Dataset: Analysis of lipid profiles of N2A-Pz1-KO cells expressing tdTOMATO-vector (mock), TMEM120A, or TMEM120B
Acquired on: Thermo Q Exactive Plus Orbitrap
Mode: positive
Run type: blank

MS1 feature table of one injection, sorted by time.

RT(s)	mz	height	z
955	534.5323	1.9e4	-
955	754.6911	5.1e4	1
955	766.8367	2.4e4	1
956	750.7689	1.4e4	-
956	792.7068	5.9e4	1
956	636.7011	3.5e4	-
956	521.5289	2.5e4	-
956	577.5742	1.8e4	-
956	534.9619	1.5e4	-
957	469.4028	5.8e4	-
957	400.3497	1.4e4	-
957	508.4568	1.3e4	-
958	422.3835	2.3e4	-
958	500.3214	2.1e4	-
958	529.8878	2.0e4	-
958	539.5588	1.7e4	-
958	340.2688	1.6e4	-
958	316.2843	1.6e4	-
958	562.9163	1.3e4	-
959	547.5444	2.0e4	-
960	654.6388	1.6e4	-
960	538.5553	3.9e4	-
960	565.9461	1.5e4	-
961	958.6911	2.9e4	-
961	762.8055	1.4e4	-
961	818.7222	3.5e4	1
961	531.5107	2.7e4	-
961	637.7044	1.8e4	-
961	602.5863	1.5e4	-
961	354.2482	1.4e4	-
962	773.6621	2.5e4	-
962	369.3834	1.3e4	-
962	622.6855	1.8e4	-
962	358.2406	1.4e4	-
962	603.9632	1.4e4	-
962	517.2116	1.3e4	-
963	399.2359	1.4e4	-
963	838.7851	2.2e4	-
963	482.3376	1.4e4	-
964	524.5762	3.1e4	-
964	503.4136	1.9e4	-
964	959.6944	1.8e4	-
964	764.7844	1.7e4	-
964	631.6745	1.6e4	-
964	505.3560	1.5e4	-
964	417.2460	1.4e4	-
964	537.9601	2.3e4	-
964	446.3109	1.4e4	-
965	852.8005	1.8e4	-
965	509.5289	1.5e4	-
966	899.7728	1.8e4	-
966	668.6544	1.6e4	-
966	507.5497	1.6e4	-
966	526.5554	1.8e4	-
967	832.7382	3.0e4	-
967	700.6265	2.9e4	1
967	344.3155	1.5e4	-
967	362.8991	1.5e4	-
967	426.3057	1.4e4	-
968	898.7695	2.9e4	-
968	344.2275	2.2e4	-
968	664.0206	1.8e4	-
968	799.6776	1.8e4	-
968	1137.9024	1.9e4	-
968	645.6899	1.8e4	-
968	598.0165	1.7e4	-
968	442.3370	1.7e4	-
968	455.2981	1.5e4	-
969	567.9139	3.4e4	-
969	512.4669	1.4e4	-
969	656.6182	2.3e4	-
969	833.7414	2.1e4	-
969	356.3155	1.5e4	-
969	333.3340	1.4e4	-
969	316.2842	1.4e4	-
970	557.5261	2.4e4	-
970	748.7895	2.1e4	-
970	321.1490	1.9e4	-
970	494.5654	1.7e4	-
970	535.5445	3.8e4	1
970	561.5601	2.7e4	-
970	583.5419	2.6e4	-
970	610.9680	1.8e4	-
970	316.2478	1.6e4	-
970	390.3209	1.4e4	-
971	462.3060	1.4e4	-
971	367.1900	2.6e4	-
971	531.4450	2.3e4	-
971	662.7165	1.4e4	-
972	324.2377	1.6e4	-
973	787.6779	1.6e4	-
973	372.1656	1.5e4	-
973	310.2008	1.3e4	-
973	508.0037	1.7e4	-
973	825.6934	1.5e4	-
973	740.6755	1.4e4	-
975	605.6056	1.8e4	-
975	394.2379	1.4e4	-
975	340.2688	1.4e4	-
975	358.2405	1.4e4	-
